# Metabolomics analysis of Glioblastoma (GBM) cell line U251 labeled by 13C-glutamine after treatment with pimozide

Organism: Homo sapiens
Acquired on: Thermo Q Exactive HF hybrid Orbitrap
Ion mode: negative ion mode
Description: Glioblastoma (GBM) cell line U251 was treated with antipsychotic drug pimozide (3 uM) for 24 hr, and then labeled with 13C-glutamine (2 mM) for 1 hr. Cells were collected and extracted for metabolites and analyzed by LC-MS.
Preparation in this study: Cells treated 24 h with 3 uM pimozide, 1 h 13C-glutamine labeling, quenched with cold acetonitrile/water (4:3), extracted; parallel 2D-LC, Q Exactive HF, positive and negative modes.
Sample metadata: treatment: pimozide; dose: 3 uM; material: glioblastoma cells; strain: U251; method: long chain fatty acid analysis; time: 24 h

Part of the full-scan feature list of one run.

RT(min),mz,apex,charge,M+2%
13.69,205.010,6.2e4,-,-
13.70,410.944,1.3e5,-,-
13.70,406.950,3.7e5,1,80
13.70,404.953,2.0e5,-,-
13.70,360.945,1.8e5,-,-
13.70,443.302,1.3e5,-,-
13.70,224.998,6.7e4,-,-
13.71,559.307,7.3e4,-,-
13.71,362.941,1.4e5,-,-
13.71,457.317,7.9e4,-,-
13.71,606.378,6.0e4,-,-
13.71,583.495,1.7e5,1,25
13.71,355.286,1.2e5,1,-
13.72,364.939,6.5e4,-,-
13.72,405.323,3.1e5,1,-
13.72,285.244,1.5e5,1,-
13.72,287.033,5.7e4,-,-
13.73,373.280,7.5e4,-,-
13.73,393.305,2.4e5,-,-
13.73,419.338,2.3e5,1,-
13.73,392.302,1.1e5,-,-
13.73,379.289,2.0e5,1,-
13.73,651.353,1.5e5,-,-
13.73,299.259,1.5e5,1,-
13.73,445.296,1.3e5,-,-
13.73,395.315,9.2e4,-,-
13.74,372.276,3.1e5,-,-
13.74,551.380,2.3e5,1,-
13.74,566.401,8.0e4,-,-
13.74,372.161,5.7e4,-,-
13.74,429.303,7.4e4,1,-
13.74,565.397,1.9e5,-,-
13.74,652.357,5.6e4,-,-
13.75,321.244,1.7e5,1,-
13.75,397.334,7.1e4,1,-
13.75,220.961,6.5e4,-,-
13.75,309.244,6.7e4,-,-
13.76,479.375,2.0e5,1,-
13.76,465.359,1.7e5,1,-
13.78,718.470,7.7e4,1,-
13.80,423.289,1.0e5,1,-
13.80,405.300,6.0e4,-,-
13.81,430.319,1.1e5,-,-
13.81,425.291,2.4e5,1,-
13.81,439.308,1.6e5,1,-
13.81,383.317,6.3e4,-,-
13.82,255.234,1.3e5,-,-
13.82,580.340,1.1e5,1,-
13.83,675.355,7.3e4,-,-
13.86,271.228,1.1e5,1,-
13.86,584.301,8.9e4,-,-
13.86,494.362,1.3e5,1,-
13.87,257.231,1.3e5,-,-
13.87,335.221,1.0e5,-,-
13.87,299.223,1.8e5,-,-
13.87,321.205,1.6e5,-,-
13.87,279.234,7.9e4,-,-
13.88,325.275,6.9e4,-,-
13.88,641.538,7.2e4,1,-
13.89,613.338,1.5e5,1,-
13.89,512.308,1.2e5,1,-
13.89,364.225,6.2e4,-,-
13.89,561.321,2.3e5,-,-
13.89,423.289,1.7e5,1,-
13.90,462.323,1.2e5,1,-
13.90,387.312,9.1e4,1,-
13.90,363.222,2.9e5,-,-
13.90,430.318,2.1e5,1,-
13.90,562.324,7.4e4,-,-
13.90,651.353,2.6e5,1,-
13.91,337.287,1.5e5,-,-
13.91,323.259,8.6e4,-,-
13.92,387.005,1.7e5,-,-
13.92,403.022,6.9e4,-,-
13.92,624.417,2.4e5,1,-
13.92,672.426,7.0e4,1,-
13.92,477.261,6.0e4,1,-
13.92,399.028,5.9e4,-,-
13.92,612.382,5.7e4,-,-
13.93,690.400,1.4e5,1,-
13.93,718.424,6.4e4,-,-
13.93,303.233,5.9e4,-,-
13.93,619.412,1.2e5,1,-
13.93,694.340,8.8e4,1,-
13.93,401.024,7.8e4,-,-
13.93,704.413,1.9e5,1,-
13.94,233.191,7.2e4,-,-
13.95,269.212,2.1e5,-,-
13.97,715.371,6.2e4,1,-
13.98,714.388,5.7e4,-,-
13.98,491.375,3.4e5,1,8
13.98,505.390,2.6e5,1,9
13.98,287.223,1.2e5,1,-
13.98,309.205,1.1e5,1,-
13.99,323.221,9.1e4,-,-
13.99,463.307,8.7e4,1,-
13.99,353.216,6.5e4,-,-
13.99,449.291,1.1e5,-,-
14.00,291.233,9.3e4,-,-
14.00,368.317,7.2e4,-,-
